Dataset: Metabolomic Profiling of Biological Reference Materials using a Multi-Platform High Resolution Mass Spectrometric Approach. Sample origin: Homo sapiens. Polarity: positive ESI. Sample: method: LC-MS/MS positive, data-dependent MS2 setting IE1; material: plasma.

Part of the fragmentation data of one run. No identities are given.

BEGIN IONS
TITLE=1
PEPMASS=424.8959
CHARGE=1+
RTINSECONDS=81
90.977 75
106.951 4
158.964 3
220.934 100
238.945 2
288.922 59
END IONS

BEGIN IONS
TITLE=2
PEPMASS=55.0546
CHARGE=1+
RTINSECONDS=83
53.003 16
53.039 35
55.055 100
END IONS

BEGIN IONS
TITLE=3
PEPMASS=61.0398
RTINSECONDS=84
56.965 1
61.040 100
END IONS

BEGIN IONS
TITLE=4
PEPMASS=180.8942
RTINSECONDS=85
92.082 34
122.125 20
150.139 21
180.892 100
END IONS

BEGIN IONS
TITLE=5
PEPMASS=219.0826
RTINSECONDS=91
62.982 6
80.948 1
82.945 35
86.993 4
90.977 10
159.050 42
177.061 21
202.056 3
219.083 100
END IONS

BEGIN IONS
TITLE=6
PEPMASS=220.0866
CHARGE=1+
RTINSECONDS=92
62.982 5
82.945 9
86.993 3
133.038 5
159.050 11
160.054 32
177.061 4
178.065 15
203.060 3
220.086 100
END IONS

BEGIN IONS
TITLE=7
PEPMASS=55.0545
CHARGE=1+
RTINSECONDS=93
51.023 1
53.003 16
53.039 38
55.055 100
END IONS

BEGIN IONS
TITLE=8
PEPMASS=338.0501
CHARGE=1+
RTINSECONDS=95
86.096 2
104.107 29
191.040 3
221.018 51
221.038 4
280.060 3
280.092 100
280.124 4
332.309 2
END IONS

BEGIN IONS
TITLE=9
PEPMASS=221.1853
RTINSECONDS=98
104.107 55
203.052 100
END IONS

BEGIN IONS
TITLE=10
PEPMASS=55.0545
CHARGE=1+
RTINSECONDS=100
51.023 2
53.003 18
53.039 37
55.055 100
END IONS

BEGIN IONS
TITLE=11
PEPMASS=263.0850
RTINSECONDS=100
82.945 100
84.080 3
92.080 4
101.084 3
106.857 3
130.050 6
164.930 6
203.052 15
END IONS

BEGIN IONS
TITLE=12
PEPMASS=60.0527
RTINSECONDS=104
54.006 1
60.053 100
END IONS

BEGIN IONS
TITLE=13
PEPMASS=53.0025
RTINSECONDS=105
51.023 1
53.003 100
END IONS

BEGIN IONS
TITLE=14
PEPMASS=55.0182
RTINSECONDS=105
51.023 6
53.003 46
53.039 100
55.018 30
END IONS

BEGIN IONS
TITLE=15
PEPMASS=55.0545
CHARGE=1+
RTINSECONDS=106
51.023 2
53.003 17
53.039 36
55.055 100
END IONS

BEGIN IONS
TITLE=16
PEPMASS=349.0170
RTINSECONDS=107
199.048 4
207.975 8
215.032 5
219.027 6
233.005 5
233.043 55
259.022 13
261.038 35
305.027 60
349.017 100
END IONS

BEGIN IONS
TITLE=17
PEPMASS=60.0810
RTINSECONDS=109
54.006 1
60.081 100
END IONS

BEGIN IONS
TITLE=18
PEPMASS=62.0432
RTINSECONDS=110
58.516 1
59.176 1
62.043 100
END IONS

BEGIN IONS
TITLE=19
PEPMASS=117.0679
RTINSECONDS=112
70.065 27
71.068 100
END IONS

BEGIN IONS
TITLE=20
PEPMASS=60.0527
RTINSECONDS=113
54.006 1
58.037 1
60.053 100
END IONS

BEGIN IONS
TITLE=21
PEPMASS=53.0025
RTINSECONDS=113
51.023 1
53.003 100
END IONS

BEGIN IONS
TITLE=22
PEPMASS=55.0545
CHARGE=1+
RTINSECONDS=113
50.777 1
51.023 2
53.003 17
53.014 2
53.039 38
55.055 100
END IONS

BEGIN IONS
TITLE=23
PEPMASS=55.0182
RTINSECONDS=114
51.023 3
53.003 52
53.039 100
55.018 32
END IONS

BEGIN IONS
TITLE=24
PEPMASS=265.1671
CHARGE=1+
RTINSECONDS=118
69.034 4
122.073 100
218.995 3
237.006 28
END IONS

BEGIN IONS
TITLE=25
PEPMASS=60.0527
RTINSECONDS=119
54.006 1
60.053 100
END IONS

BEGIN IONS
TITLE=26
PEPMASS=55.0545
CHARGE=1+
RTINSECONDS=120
51.023 1
53.003 17
53.039 37
55.055 100
END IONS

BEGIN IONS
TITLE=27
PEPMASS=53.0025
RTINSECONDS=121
50.015 1
53.003 100
END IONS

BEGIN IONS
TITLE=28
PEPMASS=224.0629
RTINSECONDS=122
66.908 3
78.949 3
139.124 3
176.184 3
188.092 3
206.102 12
208.031 12
224.064 100
END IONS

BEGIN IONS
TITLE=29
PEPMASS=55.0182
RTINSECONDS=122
51.023 6
53.003 43
53.039 100
55.018 32
END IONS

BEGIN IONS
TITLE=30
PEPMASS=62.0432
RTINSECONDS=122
55.577 2
56.122 2
62.043 100
END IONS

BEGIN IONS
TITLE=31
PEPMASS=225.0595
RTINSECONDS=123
75.981 6
91.985 6
104.132 7
110.117 6
147.993 7
195.009 6
207.032 8
225.062 100
END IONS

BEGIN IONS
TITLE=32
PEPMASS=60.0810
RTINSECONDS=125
60.045 100
60.053 41
60.081 18
END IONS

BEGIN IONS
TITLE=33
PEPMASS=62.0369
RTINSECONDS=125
53.594 3
62.037 100
END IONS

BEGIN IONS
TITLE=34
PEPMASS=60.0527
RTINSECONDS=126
60.045 100
60.053 42
60.081 18
END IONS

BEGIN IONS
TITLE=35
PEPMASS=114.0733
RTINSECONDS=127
56.050 2
68.050 4
72.937 100
73.047 3
86.060 4
86.071 17
90.948 64
91.057 10
104.082 5
108.958 15
END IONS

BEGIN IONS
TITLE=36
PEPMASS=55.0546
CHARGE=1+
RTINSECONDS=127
51.023 2
53.003 15
53.039 34
55.055 100
END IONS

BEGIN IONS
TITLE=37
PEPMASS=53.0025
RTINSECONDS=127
53.003 100
53.039 11
END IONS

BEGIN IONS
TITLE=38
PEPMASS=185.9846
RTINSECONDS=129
53.928 43
55.935 100
71.039 44
90.948 73
106.065 60
114.066 61
126.055 97
139.076 49
END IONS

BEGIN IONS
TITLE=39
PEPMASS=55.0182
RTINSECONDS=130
51.023 4
53.003 41
53.039 100
55.018 31
END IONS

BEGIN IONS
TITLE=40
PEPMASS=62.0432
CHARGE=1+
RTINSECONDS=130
61.301 2
62.032 24
62.037 65
62.043 100
END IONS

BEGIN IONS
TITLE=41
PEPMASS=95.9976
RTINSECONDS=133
51.995 100
52.992 26
61.035 3
77.974 3
78.977 5
95.998 54
END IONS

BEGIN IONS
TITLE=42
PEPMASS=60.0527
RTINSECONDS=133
52.064 1
53.068 1
54.006 1
60.053 100
END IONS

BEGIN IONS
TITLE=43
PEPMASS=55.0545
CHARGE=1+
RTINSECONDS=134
51.023 1
53.003 18
53.039 33
55.055 100
END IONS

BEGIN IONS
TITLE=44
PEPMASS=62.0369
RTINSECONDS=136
62.037 69
62.043 100
END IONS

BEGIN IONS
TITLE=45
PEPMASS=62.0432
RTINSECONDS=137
62.037 66
62.043 100
END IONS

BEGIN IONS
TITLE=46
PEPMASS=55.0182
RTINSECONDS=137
51.023 4
53.003 45
53.039 100
55.018 37
END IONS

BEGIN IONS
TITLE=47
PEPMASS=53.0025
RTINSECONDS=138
50.015 1
53.003 100
END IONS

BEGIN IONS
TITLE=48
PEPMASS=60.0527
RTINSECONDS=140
54.006 1
60.053 100
END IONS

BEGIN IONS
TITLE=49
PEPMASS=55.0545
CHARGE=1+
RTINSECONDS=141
51.023 1
53.003 16
53.039 38
55.055 100
END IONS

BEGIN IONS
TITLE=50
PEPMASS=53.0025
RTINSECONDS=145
53.003 100
53.039 11
END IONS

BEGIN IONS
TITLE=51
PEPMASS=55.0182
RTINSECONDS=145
51.023 4
53.003 45
53.039 100
55.018 32
END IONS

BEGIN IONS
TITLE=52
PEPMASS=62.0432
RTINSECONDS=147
51.924 2
58.065 2
62.043 100
END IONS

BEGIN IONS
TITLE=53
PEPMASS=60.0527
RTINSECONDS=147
54.006 1
60.053 100
END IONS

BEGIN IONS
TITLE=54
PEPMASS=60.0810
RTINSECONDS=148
54.006 2
60.081 100
END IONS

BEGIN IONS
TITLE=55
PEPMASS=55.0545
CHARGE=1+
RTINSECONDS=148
51.023 2
53.003 13
53.039 37
55.055 100
END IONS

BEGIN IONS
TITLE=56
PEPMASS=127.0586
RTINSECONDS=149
68.050 10
85.076 100
110.071 46
END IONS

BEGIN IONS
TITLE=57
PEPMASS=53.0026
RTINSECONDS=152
53.003 100
53.039 11
END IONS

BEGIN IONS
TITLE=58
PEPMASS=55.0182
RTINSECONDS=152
51.023 4
53.003 40
53.039 100
55.018 39
END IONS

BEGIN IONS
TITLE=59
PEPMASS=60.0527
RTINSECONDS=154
54.006 2
60.053 100
END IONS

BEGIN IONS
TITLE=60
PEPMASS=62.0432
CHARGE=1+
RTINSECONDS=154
52.228 2
62.043 100
END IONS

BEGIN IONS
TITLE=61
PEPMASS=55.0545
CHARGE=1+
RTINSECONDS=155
51.023 1
53.003 15
53.039 34
55.055 100
END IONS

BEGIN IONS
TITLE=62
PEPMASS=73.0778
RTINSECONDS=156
53.039 2
54.042 3
55.055 51
56.058 100
57.053 3
57.058 7
58.061 20
END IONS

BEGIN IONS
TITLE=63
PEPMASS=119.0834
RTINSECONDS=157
55.055 4
56.058 10
72.081 26
73.084 100
END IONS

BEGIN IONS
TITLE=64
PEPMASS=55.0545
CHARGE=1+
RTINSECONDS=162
51.023 2
53.003 19
53.039 35
55.055 100
END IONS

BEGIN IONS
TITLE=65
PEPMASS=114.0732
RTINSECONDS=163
68.050 2
70.065 10
72.081 3
72.937 100
73.047 4
86.071 3
90.948 61
91.057 14
108.958 17
END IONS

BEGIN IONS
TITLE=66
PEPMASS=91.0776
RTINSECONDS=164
59.032 23
61.011 3
62.990 3
65.039 7
72.937 100
73.047 24
79.021 6
81.000 5
END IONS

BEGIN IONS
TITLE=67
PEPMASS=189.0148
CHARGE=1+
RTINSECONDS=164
72.959 3
83.022 11
91.030 3
95.021 6
102.055 6
112.048 100
142.982 8
189.015 30
END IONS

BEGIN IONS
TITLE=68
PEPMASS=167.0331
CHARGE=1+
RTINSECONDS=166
55.055 38
73.878 42
88.020 40
108.110 42
124.051 65
149.045 100
END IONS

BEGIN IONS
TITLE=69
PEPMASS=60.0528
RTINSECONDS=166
57.551 1
60.053 100
END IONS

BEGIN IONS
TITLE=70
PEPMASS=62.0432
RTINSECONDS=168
57.175 3
62.043 100
END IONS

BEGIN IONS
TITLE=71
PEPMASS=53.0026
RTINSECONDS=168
50.016 1
51.023 3
53.003 100
END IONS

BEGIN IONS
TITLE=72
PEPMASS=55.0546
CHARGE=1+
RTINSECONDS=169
51.023 2
53.003 17
53.039 38
55.055 100
END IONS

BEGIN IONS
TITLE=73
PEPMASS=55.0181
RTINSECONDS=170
51.023 4
53.003 50
53.039 100
55.018 30
END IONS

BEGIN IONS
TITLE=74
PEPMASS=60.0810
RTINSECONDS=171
60.045 100
60.053 79
60.081 74
END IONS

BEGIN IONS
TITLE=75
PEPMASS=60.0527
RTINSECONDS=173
50.924 1
53.121 1
60.053 100
END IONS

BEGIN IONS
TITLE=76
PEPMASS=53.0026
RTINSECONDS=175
50.016 1
51.023 2
53.003 100
END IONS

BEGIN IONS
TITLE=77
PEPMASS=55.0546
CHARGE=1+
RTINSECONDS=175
51.023 1
53.003 16
53.039 34
55.055 100
END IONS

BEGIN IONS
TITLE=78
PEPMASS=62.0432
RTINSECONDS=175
59.154 3
59.521 5
62.043 100
END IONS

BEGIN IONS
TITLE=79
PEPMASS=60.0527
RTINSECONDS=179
60.045 100
60.053 79
60.081 68
END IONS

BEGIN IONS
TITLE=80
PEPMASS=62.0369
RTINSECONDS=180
59.521 5
60.377 4
62.037 100
END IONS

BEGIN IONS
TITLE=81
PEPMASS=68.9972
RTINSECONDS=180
53.003 3
68.997 100
END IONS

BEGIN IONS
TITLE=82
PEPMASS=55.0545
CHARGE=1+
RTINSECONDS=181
51.023 2
53.003 16
53.039 38
55.055 100
END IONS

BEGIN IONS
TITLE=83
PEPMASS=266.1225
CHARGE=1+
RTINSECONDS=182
56.920 5
142.982 9
153.011 6
156.998 43
185.028 7
197.029 14
199.045 64
241.091 100
243.107 51
266.124 16
END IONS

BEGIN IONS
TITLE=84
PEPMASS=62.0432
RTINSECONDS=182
59.522 4
62.043 100
END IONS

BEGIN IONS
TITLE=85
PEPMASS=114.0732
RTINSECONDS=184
68.050 4
72.081 5
72.937 100
73.047 5
86.060 3
86.071 3
90.948 64
91.057 22
108.958 17
END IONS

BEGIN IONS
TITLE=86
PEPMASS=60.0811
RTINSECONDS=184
54.006 2
60.081 100
END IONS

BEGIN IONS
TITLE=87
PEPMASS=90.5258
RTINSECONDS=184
55.935 4
61.011 3
63.000 5
65.039 4
71.929 8
72.081 18
72.937 100
73.047 23
79.021 5
81.000 4
END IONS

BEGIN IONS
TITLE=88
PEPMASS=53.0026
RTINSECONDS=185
50.015 1
51.023 3
53.003 100
END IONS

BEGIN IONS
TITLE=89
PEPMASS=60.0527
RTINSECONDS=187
54.006 1
60.053 100
END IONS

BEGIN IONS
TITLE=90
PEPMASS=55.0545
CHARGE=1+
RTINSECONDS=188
51.023 2
53.003 15
53.039 36
55.055 100
END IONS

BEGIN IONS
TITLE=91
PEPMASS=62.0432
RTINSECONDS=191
54.542 3
58.095 3
62.043 100
END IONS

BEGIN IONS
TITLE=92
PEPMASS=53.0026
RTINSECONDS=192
50.015 1
51.023 2
53.003 100
END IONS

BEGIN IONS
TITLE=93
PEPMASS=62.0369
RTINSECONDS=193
61.000 2
61.979 100
62.032 16
62.037 35
62.043 62
END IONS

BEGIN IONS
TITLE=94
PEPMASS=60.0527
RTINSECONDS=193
52.921 1
52.951 1
54.006 1
54.277 1
60.053 100
END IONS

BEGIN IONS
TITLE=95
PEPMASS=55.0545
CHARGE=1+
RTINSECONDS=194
51.023 2
53.003 18
53.039 41
55.055 100
END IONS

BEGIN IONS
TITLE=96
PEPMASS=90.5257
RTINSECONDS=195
56.965 3
61.011 3
62.990 3
65.039 4
71.929 8
72.081 19
72.937 100
73.047 22
79.021 6
81.000 6
END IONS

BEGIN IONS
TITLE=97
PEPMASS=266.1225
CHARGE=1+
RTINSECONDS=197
69.009 17
156.997 30
159.013 8
176.915 9
185.029 11
197.029 13
199.044 38
241.091 100
243.107 54
266.124 8
END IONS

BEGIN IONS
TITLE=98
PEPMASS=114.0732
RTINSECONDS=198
68.050 2
72.081 4
72.937 100
73.047 5
86.060 20
86.071 3
90.948 64
91.057 20
108.958 17
END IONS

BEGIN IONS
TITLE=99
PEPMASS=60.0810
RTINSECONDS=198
60.045 82
60.053 100
60.081 65
END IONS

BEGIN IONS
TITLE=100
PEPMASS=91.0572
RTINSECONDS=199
55.055 3
61.011 4
62.990 5
65.039 4
72.937 97
73.047 29
75.026 2
79.021 7
81.000 4
91.058 100
END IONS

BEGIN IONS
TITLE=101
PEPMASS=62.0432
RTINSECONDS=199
55.992 3
59.521 4
59.621 4
62.043 100
END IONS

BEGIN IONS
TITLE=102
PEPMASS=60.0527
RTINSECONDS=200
59.930 2
59.991 1
60.045 87
60.053 100
60.081 70
END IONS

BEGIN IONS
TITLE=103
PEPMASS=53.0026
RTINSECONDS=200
50.016 1
51.023 2
53.003 100
END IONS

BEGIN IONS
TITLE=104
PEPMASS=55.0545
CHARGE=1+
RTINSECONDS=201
51.023 2
53.003 15
53.039 40
55.055 100
END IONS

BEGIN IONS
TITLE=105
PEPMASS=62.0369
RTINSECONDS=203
53.390 4
58.998 5
59.522 6
62.037 100
END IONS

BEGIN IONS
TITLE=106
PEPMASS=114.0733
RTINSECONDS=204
68.050 2
72.044 5
72.081 5
72.937 100
73.047 6
86.060 6
86.071 3
90.948 67
91.057 25
108.958 18
END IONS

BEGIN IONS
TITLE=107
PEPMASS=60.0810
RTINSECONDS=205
54.006 4
60.081 100
END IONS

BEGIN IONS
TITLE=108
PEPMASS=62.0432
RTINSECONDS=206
51.274 3
51.944 3
59.742 3
62.043 100
END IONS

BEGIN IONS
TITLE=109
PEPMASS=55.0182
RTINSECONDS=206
51.023 4
53.003 46
53.039 100
55.018 15
END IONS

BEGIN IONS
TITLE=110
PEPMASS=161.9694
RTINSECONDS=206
55.935 50
60.081 90
74.060 55
90.948 61
103.039 84
114.956 75
116.972 96
117.980 100
132.967 46
144.113 77
END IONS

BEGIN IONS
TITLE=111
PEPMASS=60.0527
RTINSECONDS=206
59.930 2
60.045 72
60.053 100
60.081 71
END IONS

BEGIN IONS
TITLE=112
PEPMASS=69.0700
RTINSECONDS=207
53.003 100
END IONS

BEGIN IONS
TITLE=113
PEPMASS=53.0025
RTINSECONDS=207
50.015 1
51.023 2
53.003 100
END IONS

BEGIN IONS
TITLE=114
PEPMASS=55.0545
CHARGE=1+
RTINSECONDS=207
51.023 2
53.003 14
53.039 39
55.055 100
END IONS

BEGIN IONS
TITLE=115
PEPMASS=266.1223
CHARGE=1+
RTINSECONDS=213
66.985 4
142.983 9
156.998 37
159.014 8
185.028 7
197.029 18
199.044 58
241.091 100
243.107 52
266.124 10
END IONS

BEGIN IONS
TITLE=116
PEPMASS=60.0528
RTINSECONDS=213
54.006 1
60.053 100
END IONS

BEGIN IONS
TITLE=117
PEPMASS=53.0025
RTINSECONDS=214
50.016 1
51.023 2
53.003 100
END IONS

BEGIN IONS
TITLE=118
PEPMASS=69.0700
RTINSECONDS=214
53.003 100
69.070 14
END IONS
